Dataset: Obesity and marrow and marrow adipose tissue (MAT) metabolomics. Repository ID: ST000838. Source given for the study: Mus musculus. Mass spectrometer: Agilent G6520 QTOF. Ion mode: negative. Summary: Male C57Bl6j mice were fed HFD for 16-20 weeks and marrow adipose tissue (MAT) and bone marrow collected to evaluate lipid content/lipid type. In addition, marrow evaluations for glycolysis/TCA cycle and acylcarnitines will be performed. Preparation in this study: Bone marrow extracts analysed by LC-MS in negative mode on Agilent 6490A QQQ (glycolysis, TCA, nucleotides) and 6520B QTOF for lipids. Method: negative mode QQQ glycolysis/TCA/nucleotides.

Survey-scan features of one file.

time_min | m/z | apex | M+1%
18.19 | 500.268 | 8.7e2 | -
18.19 | 138.984 | 8.2e2 | -
18.21 | 331.106 | 1.8e3 | -
18.21 | 329.097 | 1.7e3 | -
18.21 | 517.280 | 1.7e3 | -
18.21 | 446.242 | 1.7e3 | -
18.21 | 230.987 | 1.5e3 | -
18.21 | 238.982 | 1.4e3 | -
18.21 | 419.217 | 1.4e3 | -
18.21 | 499.283 | 1.4e3 | -
18.21 | 579.331 | 1.3e3 | -
18.21 | 288.070 | 1.3e3 | -
18.21 | 516.283 | 1.2e3 | -
18.21 | 440.876 | 1.1e3 | -
18.21 | 664.342 | 1.1e3 | -
18.21 | 401.202 | 1.1e3 | -
18.21 | 605.347 | 1.0e3 | -
18.21 | 681.353 | 1.0e3 | -
18.21 | 543.293 | 1.0e3 | -
18.21 | 661.372 | 9.9e2 | -
18.21 | 372.139 | 9.7e2 | -
18.21 | 394.976 | 9.2e2 | -
18.21 | 544.301 | 9.1e2 | -
18.21 | 538.961 | 9.1e2 | -
18.21 | 172.840 | 9.0e2 | -
18.21 | 528.299 | 8.9e2 | -
18.21 | 375.181 | 8.7e2 | -
18.21 | 263.059 | 7.8e2 | -
18.23 | 671.338 | 1.7e3 | -
18.23 | 486.262 | 1.7e3 | -
18.23 | 531.304 | 1.3e3 | -
18.23 | 673.347 | 1.3e3 | 43
18.23 | 697.353 | 1.3e3 | 53
18.23 | 527.280 | 1.3e3 | -
18.23 | 474.253 | 1.1e3 | -
18.23 | 532.314 | 1.1e3 | -
18.23 | 477.262 | 1.1e3 | -
18.23 | 367.068 | 9.9e2 | -
18.23 | 545.295 | 9.8e2 | -
18.24 | 444.978 | 1.2e3 | -
18.24 | 636.362 | 8.7e2 | -
18.26 | 389.125 | 1.3e3 | -
18.26 | 128.036 | 1.0e3 | -
18.26 | 765.344 | 7.8e2 | -
18.29 | 119.018 | 1.3e3 | -
18.29 | 421.040 | 1.0e3 | -
18.31 | 708.143 | 1.6e3 | -
18.31 | 289.106 | 9.9e2 | -
18.31 | 398.867 | 8.2e2 | -
18.33 | 419.036 | 1.9e3 | -
18.33 | 693.124 | 1.8e3 | -
18.33 | 502.014 | 1.2e3 | -
18.33 | 253.019 | 1.1e3 | -
18.34 | 368.043 | 1.4e3 | -
18.36 | 270.934 | 1.4e3 | -
18.39 | 532.324 | 8.8e2 | -
18.41 | 348.890 | 1.1e3 | -
18.41 | 447.274 | 9.7e2 | -
18.41 | 375.184 | 9.5e2 | -
18.41 | 405.004 | 8.0e2 | -
18.42 | 585.346 | 1.4e3 | -
18.42 | 621.328 | 1.4e3 | -
18.42 | 325.183 | 1.4e3 | -
18.42 | 341.035 | 1.4e3 | -
18.42 | 177.043 | 9.8e2 | -
18.42 | 475.276 | 8.6e2 | -
18.44 | 119.014 | 9.1e2 | -
18.44 | 415.179 | 7.9e2 | -
18.46 | 112.938 | 1.1e3 | -
18.46 | 581.360 | 8.5e2 | 51
18.49 | 254.839 | 1.1e3 | -
18.49 | 162.890 | 9.6e2 | -
18.49 | 330.820 | 9.2e2 | -
18.49 | 408.285 | 9.1e2 | -
18.51 | 348.881 | 1.4e3 | -
18.51 | 177.862 | 1.4e3 | -
18.51 | 252.842 | 1.3e3 | -
18.51 | 238.982 | 8.8e2 | -
18.52 | 256.838 | 1.7e3 | -
18.52 | 219.848 | 1.6e3 | -
18.52 | 335.814 | 1.6e3 | -
18.52 | 334.815 | 1.4e3 | -
18.52 | 338.815 | 1.1e3 | -
18.52 | 514.294 | 1.0e3 | -
18.52 | 358.157 | 9.6e2 | -
18.52 | 332.818 | 9.5e2 | -
18.52 | 621.324 | 8.6e2 | -
18.52 | 240.873 | 8.6e2 | -
18.54 | 558.068 | 1.6e3 | -
18.54 | 260.839 | 1.6e3 | -
18.54 | 445.244 | 1.3e3 | -
18.54 | 179.861 | 1.2e3 | -
18.54 | 333.812 | 1.1e3 | -
18.54 | 234.803 | 1.1e3 | -
18.54 | 699.352 | 9.9e2 | -
18.54 | 236.801 | 8.8e2 | -
18.54 | 591.328 | 8.0e2 | -
18.56 | 182.861 | 1.5e3 | -
18.56 | 176.861 | 1.3e3 | -
18.56 | 174.862 | 1.2e3 | -
18.56 | 372.135 | 8.4e2 | -
18.56 | 638.332 | 7.9e2 | -
18.57 | 289.090 | 9.7e2 | -
18.57 | 360.145 | 8.4e2 | -
18.57 | 528.293 | 8.4e2 | -
18.59 | 136.937 | 1.5e3 | -
18.59 | 531.307 | 1.5e3 | -
18.59 | 544.306 | 9.6e2 | -
18.59 | 431.179 | 8.1e2 | -
18.59 | 328.962 | 7.9e2 | -
18.61 | 532.314 | 1.2e3 | -
18.61 | 272.891 | 8.9e2 | -
18.61 | 518.287 | 8.1e2 | -
18.62 | 326.024 | 1.6e3 | -
18.62 | 532.320 | 1.3e3 | -
18.62 | 403.188 | 8.2e2 | -
18.64 | 259.924 | 1.8e3 | -
18.64 | 367.069 | 9.8e2 | -
18.64 | 341.039 | 9.6e2 | -
18.64 | 330.094 | 7.7e2 | -
18.66 | 447.268 | 1.4e3 | -
18.66 | 208.073 | 1.0e3 | -
18.66 | 458.227 | 1.0e3 | -
18.67 | 531.302 | 1.7e3 | -
18.67 | 637.347 | 1.4e3 | -
18.67 | 294.892 | 1.3e3 | -
18.67 | 119.020 | 1.2e3 | -
18.67 | 177.044 | 8.4e2 | -
18.69 | 449.293 | 1.7e3 | -
18.69 | 313.911 | 1.6e3 | -
18.69 | 661.375 | 1.1e3 | -
18.69 | 639.324 | 8.6e2 | -
18.69 | 459.306 | 8.2e2 | -
18.71 | 419.218 | 1.6e3 | -
18.71 | 331.922 | 9.9e2 | -
18.71 | 404.999 | 8.7e2 | -
18.71 | 572.331 | 8.0e2 | -
18.72 | 221.844 | 1.0e3 | -
18.72 | 329.927 | 9.2e2 | -
18.74 | 729.362 | 1.1e3 | 34
18.74 | 420.232 | 8.3e2 | -
18.74 | 272.886 | 8.1e2 | -
18.77 | 477.271 | 1.1e3 | -
18.77 | 514.294 | 1.1e3 | -
18.77 | 435.284 | 9.2e2 | -
18.79 | 485.270 | 1.4e3 | -
18.79 | 397.868 | 1.2e3 | -
18.79 | 581.351 | 8.8e2 | -
18.79 | 544.301 | 8.4e2 | -
18.79 | 358.158 | 8.1e2 | -
18.79 | 547.314 | 7.9e2 | -
18.81 | 402.999 | 1.7e3 | -
18.81 | 471.262 | 1.3e3 | -
18.81 | 390.255 | 1.2e3 | -
18.81 | 233.062 | 1.2e3 | -
18.81 | 372.138 | 9.3e2 | -
18.82 | 260.921 | 1.2e3 | -
18.82 | 617.351 | 9.8e2 | -
18.82 | 556.335 | 8.5e2 | -
18.82 | 332.133 | 8.3e2 | -
18.82 | 177.039 | 8.2e2 | -
18.82 | 548.239 | 8.0e2 | -
18.84 | 270.900 | 1.4e3 | -
18.84 | 579.333 | 1.3e3 | -
18.84 | 119.017 | 1.2e3 | -
18.84 | 543.290 | 1.1e3 | -
18.84 | 289.099 | 8.3e2 | -
18.86 | 502.267 | 1.8e3 | -
18.86 | 390.131 | 1.1e3 | -
18.86 | 664.338 | 1.1e3 | -
18.86 | 435.285 | 1.0e3 | -
18.86 | 506.296 | 8.8e2 | -
18.87 | 446.242 | 1.7e3 | -
18.87 | 491.275 | 1.3e3 | -
18.87 | 434.300 | 1.3e3 | -
18.87 | 546.317 | 1.1e3 | -
18.87 | 500.273 | 9.0e2 | -
18.87 | 415.183 | 7.8e2 | -
18.89 | 248.047 | 1.4e3 | -
18.89 | 132.870 | 1.2e3 | -
18.89 | 543.299 | 1.1e3 | -
18.91 | 445.243 | 1.2e3 | -
18.91 | 331.920 | 8.6e2 | -
18.92 | 431.182 | 9.7e2 | -
18.92 | 421.224 | 9.6e2 | -
18.94 | 673.345 | 1.3e3 | -
18.94 | 259.819 | 9.9e2 | -
18.96 | 447.264 | 1.1e3 | -
18.97 | 290.910 | 1.9e3 | -
18.97 | 727.364 | 1.5e3 | -
18.97 | 499.282 | 1.4e3 | -
18.97 | 214.916 | 1.2e3 | -
18.97 | 464.276 | 1.0e3 | -
18.99 | 432.270 | 9.9e2 | -
18.99 | 367.068 | 8.2e2 | -
19.01 | 284.272 | 8.6e2 | -
19.01 | 328.960 | 7.9e2 | -
19.02 | 276.052 | 1.4e3 | -
19.02 | 474.248 | 1.2e3 | -
19.02 | 346.091 | 1.0e3 | -
